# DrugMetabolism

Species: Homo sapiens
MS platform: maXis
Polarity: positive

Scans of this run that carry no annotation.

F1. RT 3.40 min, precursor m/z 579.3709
579.371 100
369.403 10
195.968 9
430.134 9
534.004 8
405.227 8
372.005 6
342.975 6
332.955 5
365.883 5
370.822 5
403.133 5
517.203 5
507.937 5
195.021 5
537.245 5
572.113 5
492.842 5
576.880 5
220.872 5
501.743 5
540.062 4

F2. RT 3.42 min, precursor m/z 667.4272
667.426 100
488.766 4
214.930 4
623.598 4
302.862 4
140.041 4
300.155 4
664.433 4
274.186 3
336.996 3
633.365 3
210.968 3
525.278 3
238.118 3
531.205 3
611.195 3
494.241 3
241.115 3
315.137 3
635.151 3
200.977 3
609.161 3

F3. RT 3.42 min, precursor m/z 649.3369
219.134 100
472.303 22
156.102 12
473.308 10
605.338 9
157.109 6
519.192 6
257.082 5
269.007 5
557.297 5
325.847 5
494.219 5
454.215 5
412.263 4
173.130 4
396.291 4
528.975 4
220.091 4
330.974 4
395.182 4
163.062 4
221.142 4

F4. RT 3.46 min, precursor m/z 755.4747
755.476 100
419.902 2
592.297 2
732.116 2
695.227 2
631.828 2
674.351 2
489.746 2
149.132 2
209.109 2
555.632 2
622.164 2
672.752 2
230.116 2
376.854 2
86.100 1
543.001 1
746.682 1
613.174 1
658.396 1
686.397 1
738.259 1

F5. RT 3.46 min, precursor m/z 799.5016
799.500 100
796.867 5
788.978 4
796.277 4
776.852 4
781.321 4
725.559 4
766.909 4
797.923 4
748.695 4
700.697 3
601.239 3
199.112 3
594.831 3
429.750 3
436.811 3
217.073 3
463.834 3
178.050 3
533.324 3
243.132 3
546.798 3

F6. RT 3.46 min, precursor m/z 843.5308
843.526 100
418.862 8
812.729 7
715.334 6
760.224 6
143.117 6
186.118 5
759.421 5
141.104 5
80.949 5
708.944 5
580.295 5
799.376 5
159.089 5
392.979 5
457.259 5
712.453 5
231.066 5
599.376 5
212.137 4
511.177 4
339.131 4

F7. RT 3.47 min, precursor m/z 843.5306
843.529 100
817.652 7
808.441 7
431.490 7
380.940 5
639.215 5
783.292 5
777.684 5
688.074 4
751.364 4
148.036 4
191.127 4
555.296 4
632.676 4
680.754 4
553.297 4
145.044 4
714.575 4
729.389 3
132.083 3
449.874 3
616.123 3

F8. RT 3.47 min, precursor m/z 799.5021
799.501 100
797.496 5
794.303 5
527.292 4
407.205 4
127.050 4
669.854 4
185.090 4
308.958 3
608.971 3
635.309 3
749.427 3
209.142 3
320.088 3
370.209 3
456.232 3
571.250 3
313.102 3
341.112 3
434.196 3
578.778 3
158.913 3

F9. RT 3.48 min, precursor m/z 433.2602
433.261 100
414.308 9
103.076 7
89.062 6
147.102 6
133.087 6
339.269 5
430.756 5
255.212 4
117.093 4
161.119 4
130.095 4
250.164 3
369.164 3
431.244 3
172.101 3
304.189 3
372.067 3
85.067 3
415.310 3
297.110 2
159.031 2

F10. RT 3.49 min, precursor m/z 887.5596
887.556 100
884.839 12
883.772 10
755.545 10
842.288 9
552.915 8
777.548 8
802.735 8
192.078 7
865.528 7
484.861 7
384.821 7
469.334 6
674.691 6
240.849 6
467.186 6
655.266 6
130.053 6
253.149 6
426.237 6
506.268 6
610.802 6

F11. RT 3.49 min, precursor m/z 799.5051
799.502 100
243.133 7
448.798 5
797.483 5
129.100 5
157.077 5
509.275 5
796.087 4
294.937 4
209.111 4
159.073 4
86.094 4
388.783 4
616.912 4
285.183 4
417.149 4
637.322 4
699.334 4
169.093 4
368.191 4
651.983 3
677.934 3

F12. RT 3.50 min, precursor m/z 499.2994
499.300 100
89.060 11
158.092 11
496.804 6
333.997 5
101.059 5
428.196 5
303.132 5
481.109 5
103.081 4
308.858 4
479.098 4
227.122 4
174.977 4
497.294 4
362.922 4
442.487 4
280.903 4
208.963 4
191.136 3
133.087 3
190.948 3

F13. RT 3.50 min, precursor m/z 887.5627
887.551 100
864.482 20
692.404 17
592.223 17
284.172 17
850.793 17
884.884 17
158.911 16
881.612 16
694.829 15
883.842 15
472.859 13
461.790 12
685.177 12
750.844 12
403.173 12
636.164 12
211.143 12
270.986 12
331.174 12
739.394 12
133.983 11

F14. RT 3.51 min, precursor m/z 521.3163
347.253 100
345.233 92
348.256 68
518.797 42
321.249 41
117.093 39
215.060 38
89.062 37
137.127 36
488.314 36
224.131 35
431.204 35
247.029 34
383.119 32
217.031 31
441.906 30
476.717 30
101.060 29
272.171 29
312.290 28
165.091 27
498.215 27

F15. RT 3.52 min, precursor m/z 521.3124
521.314 100
345.239 19
133.089 13
348.256 11
282.180 9
347.259 8
191.124 8
397.070 7
405.094 7
519.287 7
476.197 7
320.945 6
267.170 6
338.830 6
351.287 6
439.181 6
95.089 6
282.842 6
348.134 6
473.171 6
310.060 5
89.059 5

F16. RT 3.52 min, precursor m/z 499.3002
499.298 100
133.085 46
464.283 31
131.107 25
198.134 19
215.894 17
191.135 16
430.140 16
269.112 16
305.147 15
312.992 15
427.508 15
381.102 14
478.994 13
89.060 13
266.931 12
331.030 12
347.112 12
250.014 11
147.102 11
336.912 10
450.731 10

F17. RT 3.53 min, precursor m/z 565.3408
110.138 100
211.138 100
421.463 87
89.043 76
243.985 76
283.235 72
154.119 70
283.089 70
494.782 67
142.934 65
459.164 65
448.984 63
348.211 59
123.119 57
390.289 57
453.143 57
526.801 57
177.937 54
503.004 52
503.957 52
373.217 50
535.224 50

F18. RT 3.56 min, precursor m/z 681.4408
681.442 100
429.162 14
299.145 9
426.706 6
312.292 5
558.920 5
508.092 5
530.791 5
159.031 5
679.393 5
524.851 4
483.385 4
116.071 4
596.807 4
550.299 4
440.968 3
589.221 3
516.937 3
518.837 3
474.813 3
674.851 3
300.150 3

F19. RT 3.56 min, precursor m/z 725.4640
725.466 100
715.437 10
685.000 6
468.858 5
668.187 5
657.371 5
470.780 5
478.279 5
682.856 4
166.098 4
225.266 4
252.130 4
626.330 4
172.106 4
222.883 4
504.843 4
526.203 4
570.875 4
602.829 4
581.863 4
660.020 4
284.138 4

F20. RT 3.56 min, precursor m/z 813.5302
813.525 100
779.377 8
768.895 8
685.382 7
786.886 7
752.883 7
232.118 7
643.964 7
807.372 7
570.572 6
727.890 6
548.323 6
258.141 6
407.131 6
201.092 6
277.093 6
169.135 6
210.092 5
416.930 5
537.278 5
607.298 5
453.903 5

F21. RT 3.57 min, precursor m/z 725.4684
725.464 100
654.939 3
319.009 3
671.038 3
362.848 3
518.867 3
601.503 3
415.171 3
323.079 3
129.101 3
400.848 3
467.883 2
284.122 2
649.235 2
84.046 2
543.765 2
86.095 2
136.076 2
399.889 2
464.961 2
608.358 2
610.016 2

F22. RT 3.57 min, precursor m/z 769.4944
769.493 100
714.209 5
493.273 4
628.805 4
565.197 3
767.489 3
190.957 3
464.225 3
767.787 3
267.019 3
542.062 3
621.151 3
711.427 3
199.097 3
362.057 3
642.028 2
102.057 2
360.836 2
607.822 2
740.338 2
344.111 2
571.801 2

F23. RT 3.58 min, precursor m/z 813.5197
813.519 100
811.449 7
777.414 6
302.127 5
105.081 5
311.221 4
749.810 4
370.111 4
257.125 4
786.447 4
237.131 4
591.993 4
558.817 4
337.208 4
294.839 4
708.976 4
758.886 4
800.254 4
159.075 3
288.005 3
435.958 3
532.632 3

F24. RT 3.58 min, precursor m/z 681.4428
681.436 100
429.171 5
157.095 4
620.862 4
160.041 4
604.320 4
515.000 3
646.236 3
337.110 3
267.113 3
454.032 3
136.052 3
299.140 3
387.014 3
323.950 2
428.154 2
569.923 2
417.286 2
485.305 2
595.360 2
679.709 2
584.807 2

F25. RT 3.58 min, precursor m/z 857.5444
857.546 100
787.581 9
835.458 7
209.080 7
543.269 7
237.134 6
549.227 6
589.222 6
777.729 6
767.934 6
226.961 6
337.114 6
732.221 6
773.418 6
120.079 6
729.048 6
186.136 5
442.224 5
787.637 5
652.334 5
257.137 5
205.128 5

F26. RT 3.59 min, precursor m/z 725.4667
725.465 100
723.414 3
277.139 3
498.736 3
299.179 3
129.103 2
319.144 2
490.829 2
299.137 2
464.894 2
642.230 2
695.871 2
506.293 2
130.063 2
148.101 2
182.125 2
566.793 2
221.901 2
545.330 2
644.884 2
656.099 2
709.842 2

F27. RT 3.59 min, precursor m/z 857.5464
857.544 100
851.166 4
212.113 3
506.197 3
381.167 3
593.784 3
666.293 3
110.070 3
546.291 3
703.203 3
769.294 3
855.475 3
199.082 3
80.947 3
121.087 3
816.017 3
319.045 3
331.942 3
397.771 3
697.728 3
622.006 3
623.262 3

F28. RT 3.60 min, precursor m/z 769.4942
769.490 100
366.344 4
147.058 4
498.214 3
489.914 3
610.299 3
533.769 3
554.102 3
343.226 3
428.217 3
759.932 3
131.079 3
164.921 3
356.888 3
575.133 3
571.332 2
244.126 2
448.161 2
690.291 2
106.045 2
181.111 2
336.879 2

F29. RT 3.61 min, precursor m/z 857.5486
857.539 100
816.462 8
689.432 7
159.094 7
786.443 6
513.213 5
802.883 5
635.317 5
345.161 5
265.203 5
460.234 5
760.166 5
762.231 5
795.144 5
688.793 5
722.728 5
812.645 5
110.072 4
397.186 4
360.866 4
268.009 4
719.376 4

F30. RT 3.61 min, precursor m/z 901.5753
901.569 100
883.235 15
654.361 13
891.506 12
890.766 10
846.085 9
796.786 8
814.102 7
567.307 6
588.318 6
787.459 6
798.460 6
226.114 6
732.269 6
506.982 6
759.722 6
776.844 6
204.090 5
399.221 5
473.765 5
682.347 5
570.985 5

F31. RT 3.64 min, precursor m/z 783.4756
783.469 100
764.239 15
346.671 10
732.536 9
217.127 9
652.949 9
525.260 8
706.623 8
515.006 7
585.285 7
681.383 7
576.638 7
576.803 7
647.320 7
706.062 7
158.113 6
258.137 6
663.278 6
703.149 6
86.090 6
459.864 6
623.337 6

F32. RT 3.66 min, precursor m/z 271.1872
271.188 100
255.155 10
134.103 8
248.111 7
256.144 6
110.098 4

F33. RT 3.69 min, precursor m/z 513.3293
147.103 100
89.061 91
161.119 67
403.023 65
142.017 61
243.993 59
342.935 59
135.000 55
510.297 53
110.070 44
276.905 44
366.757 43
382.251 41
150.934 40
249.171 40
133.079 36
335.189 36
219.156 35
445.278 35
339.156 33
377.113 33
145.080 32

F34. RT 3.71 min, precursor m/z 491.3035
491.300 100
191.127 7
488.794 6
305.115 5
466.224 5
376.060 5
109.103 4
261.150 4
294.929 4
176.893 4
85.066 4
431.236 4
101.061 4
475.265 4
89.063 4
298.239 4
82.035 3
145.082 3
421.044 3
489.243 3
433.085 3
433.276 3

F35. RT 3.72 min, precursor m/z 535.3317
535.330 100
133.084 13
180.104 6
503.791 5
291.213 5
177.112 5
471.571 5
511.306 5
531.062 4
161.120 4
284.175 4
351.240 4
511.215 4
285.924 4
202.907 4
385.046 3
403.229 3
335.149 3
465.215 3
262.213 3
414.704 3
177.084 3

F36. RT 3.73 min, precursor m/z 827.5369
827.540 100
110.070 5
811.760 5
316.200 4
670.193 4
535.259 4
591.676 4
522.325 4
120.076 4
454.893 4
507.704 4
384.890 4
505.276 4
627.998 4
242.963 3
705.054 3
237.889 3
705.181 3
304.863 3
405.195 3
742.927 3
270.145 3

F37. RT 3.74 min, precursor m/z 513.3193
513.312 100
133.083 11
191.124 10
89.060 7
87.036 6
511.297 6
283.907 6
99.080 6
231.143 5
422.933 5
117.059 5
177.108 5
375.181 5
203.141 5
415.297 5
321.240 5
314.179 5
481.277 5
147.102 5
216.898 5
283.180 4
510.828 4

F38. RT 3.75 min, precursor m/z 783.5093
783.506 100
576.838 7
494.286 7
308.185 6
639.954 6
447.825 5
361.055 5
394.221 5
770.774 5
184.107 5
250.938 5
564.740 5
781.408 5
562.379 4
136.080 4
284.998 4
441.202 4
175.100 4
579.399 4
698.400 4
556.188 4
673.395 4

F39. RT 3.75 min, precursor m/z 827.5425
827.538 100
825.475 12
783.876 9
261.147 9
331.161 8
396.228 8
660.363 8
474.768 8
664.008 8
689.416 8
747.090 8
329.026 7
136.075 7
752.165 7
86.086 7
307.123 7
660.902 7
245.126 6
330.978 6
340.166 6
458.304 6
343.215 6

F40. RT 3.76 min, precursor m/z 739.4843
739.478 100
613.260 11
687.394 11
598.642 10
271.116 9
618.967 9
616.995 8
314.014 8
634.127 8
626.557 8
639.301 8
209.117 8
533.214 8
229.042 7
159.077 7
241.149 7
737.454 7
680.039 6
736.966 6
545.795 6
464.859 6
494.290 6

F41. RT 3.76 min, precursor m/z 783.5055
783.500 100
762.309 12
288.150 10
585.178 9
632.872 8
515.245 8
725.253 8
781.489 7
301.152 7
347.016 7
530.502 7
165.014 7
299.137 7
486.695 7
267.187 7
680.397 6
725.287 6
557.716 6
638.016 6
158.961 6
420.963 6
647.881 6

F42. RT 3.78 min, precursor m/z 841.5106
841.516 100
299.217 14
832.587 14
556.833 12
790.984 11
479.083 11
474.081 10
793.150 10
823.346 10
370.917 10
581.782 10
505.285 9
573.225 9
596.106 9
708.290 9
839.673 9
522.683 9
471.123 9
744.629 9
216.090 8
213.160 8
657.876 8

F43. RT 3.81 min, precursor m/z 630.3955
587.166 100
101.097 66
202.090 58
462.971 53
89.058 52
187.090 51
363.229 51
501.502 49
600.335 49
501.945 45
476.185 44
458.705 43
420.997 42
469.101 42
508.608 42
553.180 42
168.939 39
457.322 39
627.119 39
568.229 38
569.183 38
191.129 36

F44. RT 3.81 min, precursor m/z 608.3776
608.377 100
310.200 25
133.085 20
89.059 19
462.214 14
343.128 12
455.987 11
547.318 11
191.131 10
597.391 10
298.182 9
321.221 9
411.366 9
141.091 9
125.096 9
449.192 9
589.164 9
521.130 8
553.212 8
227.154 8
501.153 8
550.296 8

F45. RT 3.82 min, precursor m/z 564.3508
564.346 100
89.061 12
293.199 6
96.927 6
169.117 6
452.062 6
153.102 5
354.923 5
106.965 4
520.177 4
540.276 4
165.104 4
562.816 4
177.111 4
347.095 4
458.405 4
412.221 4
418.257 4
458.799 4
505.243 4
517.176 3
428.762 3

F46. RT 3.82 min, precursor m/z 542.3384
542.335 100
367.275 9
147.100 5
279.116 5
199.019 4
205.141 4
250.268 4
173.122 4
83.023 4
220.150 4
240.035 4
539.318 3
177.109 3
413.315 3
474.899 3
129.094 3
323.217 3
540.327 3
539.400 3
152.094 3
527.809 3
540.418 3

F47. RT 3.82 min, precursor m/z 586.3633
586.360 100
583.270 11
584.259 5
583.345 5
147.107 5
492.277 4
561.288 4
87.046 4
129.091 4
469.231 3
244.905 3
262.895 3
507.068 3
566.207 3
250.172 3
252.110 3
436.194 3
431.173 3
103.078 3
165.100 3
86.936 3
390.200 3

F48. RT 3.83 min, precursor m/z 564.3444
564.350 100
386.750 7
545.253 6
133.087 6
249.967 5
464.989 4
198.140 4
271.176 4
324.968 4
387.266 4
248.964 4
293.194 4
387.071 4
561.341 4
335.175 4
103.077 3
346.946 3
365.090 3
416.220 3
489.050 3
382.924 3
451.108 3

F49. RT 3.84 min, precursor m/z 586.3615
586.356 100
583.259 8
453.310 8
330.883 6
418.858 6
261.097 5
80.947 5
187.111 5
298.129 5
565.255 5
145.126 5
290.917 5
410.903 5
147.100 5
454.907 5
482.820 5
542.016 5
510.142 4
143.106 4
235.140 4
257.129 4
437.959 4

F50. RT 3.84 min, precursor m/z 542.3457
191.128 100
334.207 58
367.279 47
476.741 47
133.087 45
369.203 43
471.090 43
165.104 42
493.297 40
101.096 35
524.759 35
268.957 34
103.079 33
206.145 33
147.100 32
366.839 32
149.131 31
348.096 31
158.961 31
115.076 30
211.120 30
145.117 29

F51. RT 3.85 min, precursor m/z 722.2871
299.137 100
418.141 44
406.142 24
419.144 23
300.141 18
704.277 12
436.149 12
287.138 11
705.270 11
374.163 9
604.591 8
197.975 7
370.014 7
329.080 7
159.132 7
528.805 6
288.141 6
367.133 6
156.079 5
239.111 5
273.129 5
271.139 5

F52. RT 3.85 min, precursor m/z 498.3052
498.307 100
133.085 7
216.133 5
496.802 4
496.299 4
189.130 4
123.091 4
89.056 4
287.231 4
448.249 4
395.100 4
495.305 3
335.086 3
83.087 3
320.265 3
161.115 3
295.221 3
313.105 3
352.926 3
495.277 3
226.946 2
232.971 2

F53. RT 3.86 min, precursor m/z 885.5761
885.583 100
839.739 18
558.250 15
882.473 13
702.426 12
870.469 12
866.743 12
435.268 11
569.553 11
351.236 9
825.128 8
787.955 8
726.383 8
293.159 8
687.349 8
770.373 8
267.160 8
778.351 8
687.490 7
263.172 7
348.146 7
624.922 7

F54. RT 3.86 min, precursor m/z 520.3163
89.062 100
341.243 99
349.151 53
517.283 49
154.104 47
119.081 45
517.815 45
134.965 44
366.818 44
418.851 44
448.967 44
462.768 44
149.110 42
342.234 41
445.220 40
213.084 39
453.152 39
228.943 38
175.029 34
443.087 33
174.029 32
330.259 32

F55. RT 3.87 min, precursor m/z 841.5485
841.553 100
284.044 8
376.191 8
835.794 7
597.039 7
620.847 7
135.006 6
282.140 6
743.077 6
822.126 6
248.863 6
326.880 5
779.846 5
136.078 5
726.883 5
675.862 5
371.145 5
650.933 5
537.821 5
771.392 5
792.950 5
133.968 4

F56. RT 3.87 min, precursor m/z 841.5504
841.552 100
763.042 6
173.128 5
433.189 5
573.322 5
748.512 5
382.259 5
585.849 5
783.865 5
744.233 5
785.600 5
428.056 4
474.175 4
839.002 4
569.059 4
784.888 4
704.110 4
650.900 4
454.207 4
487.378 4
507.048 4
207.118 4

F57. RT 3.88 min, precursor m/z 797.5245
797.523 100
203.103 13
738.699 11
759.474 11
234.122 11
83.017 10
601.320 10
272.855 10
599.635 10
705.146 10
421.122 9
694.137 9
362.941 9
629.076 8
539.034 8
737.081 8
560.157 7
678.037 7
451.043 7
514.734 7
576.998 7
685.551 7

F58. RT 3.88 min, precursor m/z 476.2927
476.297 100
147.102 8
103.075 7
95.089 7
133.085 6
340.202 6
87.038 5
425.298 5
101.081 5
189.919 5
417.253 5
177.113 5
80.951 5
334.956 5
290.797 4
418.896 4
131.110 4
360.893 4
127.091 4
89.062 4
358.207 4
412.926 4

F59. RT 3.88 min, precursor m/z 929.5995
929.603 100
916.022 25
860.064 19
316.865 17
924.523 17
916.371 16
470.157 15
918.663 15
201.085 13
923.243 13
509.231 12
926.651 11
250.907 10
591.758 10
673.287 10
835.123 10
927.128 10
635.801 10
645.016 9
877.079 9
614.976 9
864.733 9

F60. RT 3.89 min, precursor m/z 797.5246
797.523 100
772.013 12
655.764 12
86.095 7
318.904 7
717.874 7
348.897 7
614.796 7
602.407 6
635.756 6
400.862 6
524.258 6
773.894 6
381.190 6
547.354 6
236.159 5
348.132 5
357.190 5
377.114 5
587.678 5
750.122 5
568.974 5

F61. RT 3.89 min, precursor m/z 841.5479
841.547 100
756.288 9
614.866 9
555.582 8
528.201 7
778.986 7
433.757 7
516.224 6
600.920 6
185.041 6
692.356 6
191.034 6
651.347 6
775.580 6
664.688 5
675.611 5
636.853 5
771.972 5
566.281 5
385.203 5
781.151 5
688.345 4

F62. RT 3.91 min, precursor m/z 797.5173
797.516 100
470.026 14
564.317 14
735.051 13
578.587 12
741.102 12
257.109 11
89.063 11
258.145 10
201.140 10
529.228 10
169.096 10
337.104 10
357.071 10
656.370 10
117.049 10
247.015 10
674.735 10
268.957 9
397.031 9
550.982 9
732.009 9

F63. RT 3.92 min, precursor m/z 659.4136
659.410 100
505.048 16
172.041 14
133.087 13
96.928 13
489.137 12
84.031 11
370.280 11
656.892 10
209.104 9
539.736 9
612.020 9
657.422 9
521.010 9
274.888 9
304.781 9
205.144 8
309.308 8
487.285 8
640.014 8
123.074 8
377.141 8
